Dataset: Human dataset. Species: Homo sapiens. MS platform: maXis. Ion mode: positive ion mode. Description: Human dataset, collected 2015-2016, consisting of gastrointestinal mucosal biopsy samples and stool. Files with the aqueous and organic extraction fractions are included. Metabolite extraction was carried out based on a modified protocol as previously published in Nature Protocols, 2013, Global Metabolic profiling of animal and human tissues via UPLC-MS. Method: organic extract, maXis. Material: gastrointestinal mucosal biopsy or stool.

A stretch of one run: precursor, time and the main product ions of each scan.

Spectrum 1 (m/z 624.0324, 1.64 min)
622.0286 (100), 540.0046 (11), 477.9863 (5)

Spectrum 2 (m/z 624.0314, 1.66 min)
622.0284 (100), 540.0044 (13), 477.9882 (6), 558.0147 (5)

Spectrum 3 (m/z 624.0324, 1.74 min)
622.0283 (100), 540.0043 (12), 477.9873 (5), 558.0149 (5)

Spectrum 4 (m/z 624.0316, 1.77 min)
622.0287 (100), 540.0046 (14), 477.9876 (6), 558.0139 (5)

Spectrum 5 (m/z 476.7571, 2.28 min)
110.0699 (100), 237.1324 (67), 166.0606 (56), 199.1060 (53), 258.1422 (47), 220.1069 (47), 209.1385 (35), 223.1529 (30), 251.1483 (30), 356.1423 (30)

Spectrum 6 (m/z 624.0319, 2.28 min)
622.0287 (100), 540.0037 (12), 477.9866 (6)

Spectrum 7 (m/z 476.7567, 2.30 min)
237.1333 (100), 166.0602 (85), 258.1434 (84), 110.0710 (71), 240.1313 (69), 223.1550 (57), 209.1391 (56), 227.1026 (55), 199.1053 (52), 220.1091 (46)

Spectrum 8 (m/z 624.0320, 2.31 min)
622.0283 (100), 540.0042 (13), 477.9875 (5)

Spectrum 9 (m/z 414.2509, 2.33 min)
129.1014 (100), 187.1070 (77), 230.1481 (40), 168.0746 (38), 208.0942 (32), 186.0831 (29), 242.1450 (26), 315.2009 (26), 247.1132 (24), 143.1165 (19)

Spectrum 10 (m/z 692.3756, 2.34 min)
240.1350 (100), 169.0963 (65), 342.1282 (56), 259.0911 (39), 141.0993 (32), 602.0162 (27), 241.0835 (26), 213.0867 (21), 136.0719 (20), 170.0991 (20)

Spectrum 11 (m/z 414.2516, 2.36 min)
129.1022 (100), 230.1479 (59), 143.1166 (53), 187.1057 (45), 186.0870 (33), 168.0745 (27), 120.0798 (24), 130.0976 (21), 171.1069 (19), 139.0902 (19)

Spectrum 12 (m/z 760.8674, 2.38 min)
342.1216 (100), 240.1288 (65), 169.0929 (60), 241.0763 (42), 413.1554 (42), 444.2340 (34), 431.1682 (30), 360.1309 (28), 259.0871 (27), 612.3187 (25)

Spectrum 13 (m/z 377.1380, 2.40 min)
243.0801 (100), 377.1360 (53), 216.0766 (20), 172.0827 (14), 285.0939 (14), 215.1299 (14), 274.1783 (13), 208.1045 (12), 263.1338 (11), 173.0679 (10)

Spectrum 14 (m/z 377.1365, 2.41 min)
243.0821 (100), 172.0814 (38), 377.1374 (34), 244.0818 (22), 216.0701 (12), 129.0972 (11), 198.0590 (8), 99.0390 (8), 147.1084 (8), 110.0657 (8)

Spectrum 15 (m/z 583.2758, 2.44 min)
136.0740 (100), 258.1067 (77), 175.1185 (55), 102.0533 (51), 488.2809 (42), 129.0646 (37), 187.0695 (36), 247.1064 (27), 201.0827 (24), 221.0910 (21)

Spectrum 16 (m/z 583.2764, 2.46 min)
258.1066 (100), 136.0739 (90), 102.0528 (77), 129.0644 (73), 221.0903 (63), 175.1187 (50), 488.2834 (49), 187.0705 (47), 247.1064 (44), 265.1165 (42)

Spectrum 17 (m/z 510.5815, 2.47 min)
110.0694 (100), 136.0742 (83), 175.1191 (68), 488.2801 (62), 337.1972 (58), 266.1248 (47), 181.1062 (42), 417.2432 (40), 209.1025 (38), 158.0916 (34)

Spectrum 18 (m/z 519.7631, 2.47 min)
198.0864 (100), 129.1013 (88), 141.0652 (69), 276.1693 (53), 159.0738 (34), 374.2382 (31), 232.0901 (31), 120.0786 (28), 113.0685 (25), 145.0600 (25)

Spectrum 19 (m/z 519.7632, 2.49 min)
129.1010 (100), 141.0633 (53), 198.0851 (48), 159.0779 (28), 374.2372 (27), 120.0808 (25), 131.0807 (24), 232.0915 (23), 147.1119 (21), 180.0737 (21)

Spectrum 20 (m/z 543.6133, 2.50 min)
226.1537 (100), 201.1214 (58), 213.0869 (56), 129.1017 (51), 156.0761 (45), 284.1235 (36), 127.0490 (32), 471.3274 (32), 171.1125 (27), 286.1386 (27)

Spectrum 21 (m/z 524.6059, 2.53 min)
201.1227 (100), 226.1522 (62), 129.1010 (55), 213.0873 (45), 284.1255 (28), 147.1136 (27), 229.1170 (25), 298.1393 (25), 471.3286 (24), 120.0790 (23)

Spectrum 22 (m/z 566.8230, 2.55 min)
201.1179 (100), 173.1239 (95), 231.0907 (59), 169.0950 (42), 230.1072 (40), 129.0998 (38), 213.0819 (36), 195.0721 (31), 300.1854 (31), 110.0715 (30)

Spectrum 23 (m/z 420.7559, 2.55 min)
284.1188 (100), 199.1773 (44), 218.1449 (40), 147.1095 (39), 155.0765 (38), 307.6761 (25), 300.1522 (22), 397.2010 (19), 285.1243 (17), 197.1214 (17)

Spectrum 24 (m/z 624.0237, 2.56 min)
622.0201 (100), 539.9973 (12), 477.9812 (5), 558.0076 (4)

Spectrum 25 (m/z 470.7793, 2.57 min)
129.0984 (100), 300.1816 (64), 230.1411 (44), 169.0917 (42), 199.1730 (27), 141.0962 (27), 131.1125 (25), 158.0865 (21), 187.1395 (21), 236.0663 (21)

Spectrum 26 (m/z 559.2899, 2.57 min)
201.1164 (100), 229.1101 (38), 357.1647 (28), 197.1213 (21), 101.0666 (17), 214.1474 (16), 313.1766 (14), 202.1186 (11), 246.1391 (11), 203.1283 (10)

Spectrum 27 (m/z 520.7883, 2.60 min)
127.0815 (100), 155.0767 (98), 169.1280 (64), 413.1916 (59), 330.1553 (53), 217.0749 (45), 197.1228 (37), 284.1513 (35), 248.1544 (33), 230.1439 (31)

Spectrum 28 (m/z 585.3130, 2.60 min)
230.0698 (100), 129.0974 (42), 230.1426 (35), 300.1815 (28), 185.0493 (19), 202.0759 (19), 298.1307 (18), 169.0917 (18), 212.0591 (13), 213.0430 (11)

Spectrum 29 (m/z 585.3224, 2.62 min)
230.0729 (100), 230.1470 (45), 129.0990 (37), 185.0539 (28), 202.0769 (22), 186.0836 (21), 300.1878 (16), 299.1684 (15), 313.1568 (15), 169.0944 (15)

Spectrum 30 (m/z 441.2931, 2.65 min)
244.1647 (100), 171.1109 (28), 172.1072 (25), 284.1929 (25), 129.1011 (23), 242.1484 (22), 131.1160 (22), 299.1726 (20), 147.1129 (18), 226.1530 (17)

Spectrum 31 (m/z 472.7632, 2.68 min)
428.2538 (100), 169.1310 (53), 120.0781 (49), 231.1087 (34), 215.1093 (32), 197.1253 (30), 175.1148 (27), 429.2566 (26), 171.1150 (26), 217.1285 (25)

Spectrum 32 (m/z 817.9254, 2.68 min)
342.1241 (100), 413.1607 (62), 612.3262 (43), 444.2384 (38), 431.1715 (37), 241.0788 (30), 183.1475 (26), 282.1772 (24), 343.1294 (22), 211.1385 (21)

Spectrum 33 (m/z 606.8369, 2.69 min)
325.1566 (100), 287.0135 (70), 156.0079 (69), 323.1446 (43), 285.0144 (41), 313.1573 (38), 286.0204 (37), 187.1102 (29), 136.0704 (28), 193.0798 (27)

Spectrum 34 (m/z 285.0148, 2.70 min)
108.0412 (100), 156.0071 (83), 92.0463 (14), 130.0124 (14), 157.0102 (7), 109.0439 (6), 132.0088 (4)

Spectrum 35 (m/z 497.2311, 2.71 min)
251.1149 (100), 206.0937 (45), 120.0772 (28), 233.1579 (21), 279.1090 (19), 252.1169 (19), 104.0494 (15), 219.1267 (14), 158.0911 (11), 132.0765 (9)

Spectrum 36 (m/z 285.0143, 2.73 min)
108.0409 (100), 156.0068 (82), 92.0457 (18), 130.0121 (16), 109.0440 (7), 157.0090 (7), 132.0090 (4)

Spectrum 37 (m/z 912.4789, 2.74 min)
624.9310 (100), 626.9277 (47), 912.4858 (46), 680.3428 (38), 627.9370 (38), 140.0116 (36), 625.9348 (33), 323.1993 (29), 622.9370 (29), 351.1911 (25)

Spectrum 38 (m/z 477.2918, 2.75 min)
199.1737 (100), 284.1159 (85), 155.0771 (50), 227.1680 (44), 397.1980 (28), 218.1425 (26), 147.1078 (20), 256.1216 (15), 331.2245 (14), 129.0973 (14)

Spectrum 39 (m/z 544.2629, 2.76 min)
267.1090 (100), 446.2478 (89), 203.1110 (80), 156.0069 (61), 285.0131 (59), 344.1827 (50), 120.0764 (45), 316.1910 (43), 129.0961 (41), 171.1068 (36)

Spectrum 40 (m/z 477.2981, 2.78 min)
199.1779 (100), 284.1190 (81), 155.0778 (48), 129.1003 (42), 397.2047 (41), 227.1695 (36), 187.0703 (33), 218.1471 (30), 256.1241 (28), 369.2046 (24)

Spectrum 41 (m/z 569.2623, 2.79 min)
237.1190 (100), 110.0693 (74), 156.0080 (61), 285.0142 (47), 136.0730 (41), 235.1151 (29), 238.1222 (26), 166.0585 (24), 285.1285 (23), 282.1147 (22)

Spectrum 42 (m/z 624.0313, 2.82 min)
622.0290 (100), 540.0045 (13), 477.9875 (5)

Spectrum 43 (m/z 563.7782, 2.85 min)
207.1114 (100), 304.1565 (17), 120.0785 (16), 237.1211 (16), 208.1176 (15), 277.1191 (15), 175.1172 (12), 329.1446 (11), 498.2107 (11), 281.0894 (11)

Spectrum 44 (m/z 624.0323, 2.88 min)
622.0289 (100), 540.0049 (13), 477.9878 (6), 558.0157 (4)

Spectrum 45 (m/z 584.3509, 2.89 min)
215.1375 (100), 147.1124 (41), 197.1277 (40), 353.1835 (30), 129.1004 (29), 218.1536 (29), 284.1233 (28), 239.1476 (27), 200.1344 (26), 155.0820 (23)

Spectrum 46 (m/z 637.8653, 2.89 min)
199.1805 (100), 227.1741 (66), 136.0755 (28), 326.2441 (27), 260.1038 (26), 263.1500 (24), 357.1738 (21), 133.0857 (20), 348.1736 (20), 176.1261 (19)

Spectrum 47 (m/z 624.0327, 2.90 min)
622.0285 (100), 540.0041 (13), 477.9870 (6)

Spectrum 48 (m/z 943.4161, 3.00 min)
318.1498 (100), 461.1980 (33), 279.1036 (28), 465.2119 (22), 943.4168 (19), 199.0986 (19), 608.2576 (18), 392.1832 (18), 495.1813 (18), 330.1679 (17)

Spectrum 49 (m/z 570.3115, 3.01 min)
184.0627 (100), 199.1725 (40), 570.3135 (38), 104.1014 (36), 151.0634 (27), 109.0944 (27), 534.2924 (27), 133.0569 (26), 325.1533 (25), 146.0838 (24)

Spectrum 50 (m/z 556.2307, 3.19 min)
145.0596 (100), 249.0914 (79), 177.0313 (45), 395.1566 (25), 99.0521 (19), 292.1354 (18), 554.2449 (16), 377.1531 (16), 274.0993 (15), 184.0914 (15)

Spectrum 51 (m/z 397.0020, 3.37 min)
220.0266 (100), 204.0317 (99), 205.0341 (31), 169.0607 (29), 267.9966 (26), 206.0273 (20), 220.0613 (20), 168.0529 (19), 221.0331 (16), 185.0582 (15)

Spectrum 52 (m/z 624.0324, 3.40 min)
622.0283 (100), 540.0038 (11), 477.9889 (5), 558.0148 (4)

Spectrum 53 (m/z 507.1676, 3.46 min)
225.0430 (100), 189.0215 (90), 133.0629 (78), 207.0319 (75), 243.0533 (72), 357.0989 (47), 375.1078 (31), 133.0847 (28), 208.0343 (26), 282.0693 (22)

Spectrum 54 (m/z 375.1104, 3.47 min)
201.0469 (100), 133.0637 (83), 166.0736 (64), 203.0398 (62), 165.0702 (39), 225.0418 (38), 202.0495 (30), 167.0777 (26), 207.0322 (26), 144.8752 (19)

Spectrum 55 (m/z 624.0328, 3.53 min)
622.0286 (100), 540.0049 (15), 477.9878 (6), 558.0133 (5)

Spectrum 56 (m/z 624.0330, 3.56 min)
622.0289 (100), 540.0045 (12), 477.9870 (6)

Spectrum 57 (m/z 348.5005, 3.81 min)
203.0429 (100), 166.0765 (65), 165.0676 (33), 167.0789 (29), 204.0457 (28), 202.0488 (25), 201.0455 (20), 193.0752 (8), 168.0873 (6), 163.0531 (5)

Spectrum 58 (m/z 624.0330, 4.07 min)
622.0289 (100), 540.0047 (13), 477.9883 (6), 393.9695 (4)

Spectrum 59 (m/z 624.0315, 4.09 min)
622.0287 (100), 540.0056 (11), 477.9883 (7), 558.0148 (4), 393.9698 (4)

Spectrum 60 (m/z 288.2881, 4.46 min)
288.2888 (100), 106.0845 (27), 171.1158 (18), 47.0543 (12), 125.0004 (12), 194.9769 (12), 90.0619 (12), 128.0660 (11), 133.0858 (11), 144.0869 (11)

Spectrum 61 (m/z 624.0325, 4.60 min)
622.0293 (100), 540.0046 (12), 477.9889 (7), 558.0142 (5)

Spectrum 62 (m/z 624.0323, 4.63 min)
622.0286 (100), 540.0045 (12), 558.0146 (5)

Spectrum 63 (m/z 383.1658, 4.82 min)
175.0144 (100), 331.1291 (70), 275.0685 (15), 231.0786 (13), 184.0673 (13), 248.0925 (11), 125.0249 (11), 189.0275 (11), 209.0734 (10), 243.0865 (10)

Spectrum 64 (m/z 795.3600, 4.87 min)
409.1725 (100), 410.1776 (28), 437.1898 (20), 184.0706 (17), 453.1911 (15), 438.1935 (14), 379.2361 (12), 534.8951 (12), 461.1772 (12), 537.1310 (12)

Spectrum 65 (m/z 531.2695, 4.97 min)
119.0835 (100), 118.0847 (21), 135.0775 (16), 133.0631 (14), 263.1245 (10), 120.0889 (10), 107.0831 (8), 105.0669 (6), 300.1075 (5), 157.0985 (4)

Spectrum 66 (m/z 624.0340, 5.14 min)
622.0289 (100), 540.0056 (16), 477.9881 (6), 558.0154 (6)

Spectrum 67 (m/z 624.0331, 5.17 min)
622.0293 (100), 540.0048 (13), 477.9890 (5)

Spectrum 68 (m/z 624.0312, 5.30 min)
622.0283 (100), 540.0052 (13), 477.9870 (6), 558.0157 (4), 475.9918 (4)

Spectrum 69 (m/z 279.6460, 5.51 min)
184.0732 (100), 240.0982 (61), 181.0245 (60), 98.9838 (45), 105.1087 (44), 162.9456 (42), 264.2630 (36), 124.9991 (36), 180.9554 (36), 252.2665 (36)

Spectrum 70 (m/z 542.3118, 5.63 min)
483.2391 (100), 184.0691 (65), 104.1041 (29), 146.9777 (25), 484.2418 (22), 542.3123 (21), 337.2662 (16), 485.2411 (6), 185.0723 (5), 456.1884 (4)

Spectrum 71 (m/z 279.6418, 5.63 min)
184.0686 (100), 112.9879 (53), 136.9277 (52), 162.9427 (52), 104.1022 (46), 180.9524 (36), 118.9179 (36), 198.9633 (34), 135.9209 (30), 192.9536 (30)

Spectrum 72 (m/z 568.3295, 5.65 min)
184.0692 (100), 187.0728 (15), 565.7632 (10), 333.1316 (9), 146.9790 (9), 185.0759 (9), 359.9875 (8), 256.0158 (8), 350.0884 (8), 395.1024 (8)

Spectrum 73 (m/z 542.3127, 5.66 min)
483.2398 (100), 104.1039 (33), 146.9787 (22), 484.2410 (20), 542.3115 (16), 337.2663 (13), 184.0698 (13), 485.2447 (5), 439.2147 (4), 483.3055 (4)

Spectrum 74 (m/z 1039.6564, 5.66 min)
520.3303 (100), 521.3337 (32), 184.0694 (27), 104.1041 (17), 1039.6550 (11), 522.3360 (6), 502.3199 (5), 542.3116 (5)

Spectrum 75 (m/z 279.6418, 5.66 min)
184.0694 (100), 104.1038 (67), 136.9270 (52), 162.9426 (51), 180.9533 (43), 112.9873 (36), 124.9948 (35), 118.9172 (31), 154.9378 (23), 166.0588 (19)

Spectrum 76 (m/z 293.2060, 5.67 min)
293.2051 (100), 121.0615 (16), 136.9276 (15), 151.1133 (11), 109.0622 (10), 192.9585 (9), 105.0639 (7), 135.0816 (7), 165.1239 (7), 166.0955 (7)

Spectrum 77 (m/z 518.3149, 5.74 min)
184.0702 (100), 313.2692 (27), 146.9788 (27), 459.2427 (23), 104.1044 (19), 518.3137 (9), 124.9977 (7), 502.3210 (6), 185.0734 (6)

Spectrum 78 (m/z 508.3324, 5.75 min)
184.0703 (100), 337.2687 (24), 104.1041 (18), 508.3315 (13), 185.0735 (8), 338.2693 (7), 124.9971 (6), 155.0064 (5), 490.3209 (5), 325.2677 (5)

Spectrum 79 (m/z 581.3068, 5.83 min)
155.0091 (100), 184.0721 (54), 339.2868 (34), 98.9808 (29), 265.2516 (19), 427.3095 (16), 340.2957 (14), 317.0578 (13), 478.3343 (13), 313.2740 (12)

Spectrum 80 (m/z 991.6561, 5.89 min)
496.3329 (100), 497.3336 (77), 184.0700 (49), 991.6546 (33), 104.1043 (31), 478.3184 (15), 498.3347 (11), 497.0622 (5)

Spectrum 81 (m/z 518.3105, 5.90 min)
459.2381 (100), 104.1036 (29), 313.2661 (21), 146.9777 (20), 460.2413 (20), 518.3101 (11), 314.2690 (6), 461.2438 (4)

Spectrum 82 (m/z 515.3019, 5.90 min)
459.2377 (100), 104.1038 (33), 313.2663 (24), 146.9775 (16), 478.3170 (9), 460.2400 (9), 162.9421 (4), 184.0681 (4)

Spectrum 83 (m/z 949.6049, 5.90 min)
496.3280 (100), 497.3313 (23), 184.0684 (22), 104.1034 (9), 498.3365 (5), 478.3172 (4)

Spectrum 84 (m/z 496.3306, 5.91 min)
184.0712 (100), 104.1044 (52), 124.9961 (33), 496.3276 (30), 185.0710 (28), 313.2648 (24), 478.3151 (20), 166.0575 (14), 258.1025 (12), 105.1061 (6)

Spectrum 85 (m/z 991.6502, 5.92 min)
496.3291 (100), 497.3301 (67), 184.0687 (44), 991.6479 (29), 104.1034 (28), 478.3152 (13), 498.3313 (10)

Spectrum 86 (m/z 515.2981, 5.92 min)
459.2353 (100), 104.1029 (47), 313.2642 (29), 146.9768 (20), 460.2376 (11), 478.3142 (8), 184.0675 (6), 162.9421 (5), 240.0905 (4)

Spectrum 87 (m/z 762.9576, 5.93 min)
184.0674 (100), 104.1028 (48), 459.2321 (15), 518.3062 (15), 515.2980 (11), 515.7972 (10), 496.3229 (7), 478.3142 (7), 760.5571 (6), 185.0706 (6)

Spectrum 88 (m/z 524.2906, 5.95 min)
339.2833 (100), 340.2867 (28), 155.0075 (18), 352.2787 (16), 173.0167 (13), 265.2473 (11), 98.9813 (8), 184.0716 (7), 353.2821 (6), 95.0822 (4)

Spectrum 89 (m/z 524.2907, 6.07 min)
339.2839 (100), 184.0699 (86), 155.0076 (23), 340.2865 (23), 352.2786 (14), 265.2484 (13), 173.0175 (12), 98.9811 (7), 185.0726 (6), 124.9968 (5)

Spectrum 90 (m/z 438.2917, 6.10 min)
266.2803 (100), 284.2902 (25), 267.2830 (18), 438.2907 (9), 364.2544 (7), 155.0069 (6), 420.2797 (6), 285.2930 (5)

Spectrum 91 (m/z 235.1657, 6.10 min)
179.1034 (100), 235.1641 (70), 180.1075 (31), 123.0420 (12), 163.0736 (12), 135.0770 (11), 107.0458 (8), 220.1321 (7), 177.0869 (7), 219.1347 (6)

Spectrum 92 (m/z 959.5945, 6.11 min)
480.3013 (100), 339.2841 (76), 481.3038 (23), 462.2907 (22), 340.2872 (16), 419.2475 (8), 463.2932 (6), 308.2893 (5), 216.0595 (5)

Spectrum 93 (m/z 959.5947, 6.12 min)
480.3011 (100), 339.2838 (84), 462.2894 (23), 481.3033 (22), 340.2863 (17), 419.2478 (6), 463.2918 (6), 308.2886 (5), 216.0590 (4)

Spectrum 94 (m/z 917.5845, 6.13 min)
339.2833 (100), 480.3002 (86), 438.2899 (53), 462.2896 (21), 340.2864 (18), 481.3024 (18), 266.2793 (12), 439.2926 (11), 284.2886 (9), 419.2462 (7)

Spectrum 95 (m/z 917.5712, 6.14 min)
339.2783 (100), 480.2928 (66), 438.2831 (49), 340.2816 (22), 462.2816 (20), 266.2750 (16), 481.2960 (15), 439.2869 (9), 420.2724 (9), 284.2852 (8)

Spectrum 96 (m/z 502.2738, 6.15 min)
459.2333 (100), 339.2778 (51), 460.2349 (24), 475.1965 (20), 441.2222 (17), 194.9952 (16), 340.2813 (12), 502.2718 (11), 476.2043 (11), 457.1850 (10)

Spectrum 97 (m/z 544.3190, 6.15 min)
485.2475 (100), 486.2504 (27), 104.1022 (25), 146.9756 (21), 339.2776 (19), 544.3206 (16), 184.0669 (8), 487.2544 (8), 441.2256 (4)

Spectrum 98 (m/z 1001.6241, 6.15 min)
522.3390 (100), 523.3417 (24), 184.0670 (19), 104.1022 (8), 524.3429 (4)

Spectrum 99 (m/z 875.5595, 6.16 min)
438.2840 (100), 184.0672 (44), 266.2738 (38), 284.2852 (37), 439.2838 (35), 522.3411 (30), 544.3182 (24), 364.2469 (17), 420.2762 (15), 165.1515 (14)

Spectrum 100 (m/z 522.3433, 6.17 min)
184.0692 (100), 104.1033 (38), 522.3408 (28), 124.9956 (12), 185.0703 (12), 504.3283 (10), 339.2778 (8), 258.1014 (5), 166.0568 (5)

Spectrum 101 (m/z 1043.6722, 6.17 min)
522.3402 (100), 523.3422 (29), 184.0672 (23), 1043.6718 (12), 104.1027 (12), 504.3285 (5), 524.3442 (4)

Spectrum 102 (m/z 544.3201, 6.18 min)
485.2483 (100), 104.1022 (26), 486.2508 (25), 339.2778 (18), 146.9762 (18), 544.3199 (16)

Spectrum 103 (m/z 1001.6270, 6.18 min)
522.3385 (100), 523.3417 (26), 184.0667 (22), 480.3284 (17), 104.1026 (13), 504.3278 (7), 524.3433 (6), 481.3325 (5)

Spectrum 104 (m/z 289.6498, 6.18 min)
184.0658 (100), 104.1023 (45), 255.9969 (43), 237.9823 (39), 240.0907 (39), 124.9961 (35), 214.9302 (30), 257.9899 (25), 192.9561 (25), 206.9176 (22)

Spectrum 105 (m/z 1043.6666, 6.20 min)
522.3368 (100), 523.3383 (30), 184.0663 (26), 104.1020 (12), 1043.6641 (10), 504.3247 (5), 524.3397 (5)

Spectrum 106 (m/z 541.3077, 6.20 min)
485.2450 (100), 104.1019 (41), 339.2753 (23), 146.9748 (15), 486.2483 (12), 504.3209 (6), 184.0660 (6), 475.1933 (5), 340.2783 (5)

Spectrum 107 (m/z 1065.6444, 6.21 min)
544.3151 (100), 485.2440 (39), 104.1017 (38), 545.3174 (24), 522.3330 (15), 1065.6429 (14), 486.2486 (12), 536.3523 (6), 184.0657 (6), 546.3207 (6)

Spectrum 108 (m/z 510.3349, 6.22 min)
184.0653 (100), 104.1018 (20), 510.3349 (14), 185.0689 (7), 124.9935 (6), 327.2780 (5), 492.3252 (5)

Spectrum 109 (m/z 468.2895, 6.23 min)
327.2766 (100), 296.2825 (23), 328.2772 (22), 184.0674 (13), 140.0608 (12), 165.1555 (8), 186.0750 (7), 293.2894 (7), 115.0734 (7), 150.1326 (6)

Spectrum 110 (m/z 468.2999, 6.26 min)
327.2833 (100), 328.2855 (21), 296.2896 (12), 155.0065 (7), 173.0173 (5), 329.2901 (5)

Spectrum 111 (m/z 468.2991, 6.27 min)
327.2825 (100), 328.2852 (24), 296.2887 (17), 155.0056 (6), 98.9805 (5), 173.0157 (5)

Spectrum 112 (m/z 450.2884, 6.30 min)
169.0221 (100), 112.9967 (55), 337.2668 (36), 184.0704 (31), 280.2922 (27), 133.0963 (26), 95.0811 (22), 161.1250 (22), 172.9914 (17), 149.1505 (17)

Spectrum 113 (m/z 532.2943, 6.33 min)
391.2755 (100), 473.2530 (40), 392.2792 (31), 389.2972 (22), 104.1045 (14), 332.2868 (10), 146.9787 (9), 474.2568 (9), 201.1592 (9), 327.2791 (8)

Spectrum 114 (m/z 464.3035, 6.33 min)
292.2938 (100), 310.3040 (35), 293.2968 (21), 464.3036 (15), 446.2922 (12), 155.0052 (10), 390.2696 (7), 327.2804 (7), 311.3056 (6), 184.0674 (5)

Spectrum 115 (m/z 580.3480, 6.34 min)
184.0685 (100), 155.0068 (22), 580.3483 (11), 124.9956 (8), 341.2956 (7), 185.0726 (7)

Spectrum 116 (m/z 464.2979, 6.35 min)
292.2895 (100), 310.2991 (32), 293.2924 (21), 464.2976 (10), 155.0038 (9), 390.2622 (8), 446.2877 (6), 311.3033 (6)

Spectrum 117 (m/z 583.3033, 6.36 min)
155.0045 (100), 184.0655 (70), 341.2928 (42), 185.0695 (12), 267.2576 (10), 342.2955 (9), 98.9795 (7), 124.9930 (7), 123.1107 (7), 317.0529 (6)

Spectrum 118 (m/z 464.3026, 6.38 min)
292.2920 (100), 310.3017 (31), 293.2950 (18), 464.3002 (11), 390.2660 (7), 155.0053 (6), 311.3044 (6), 446.2908 (6)
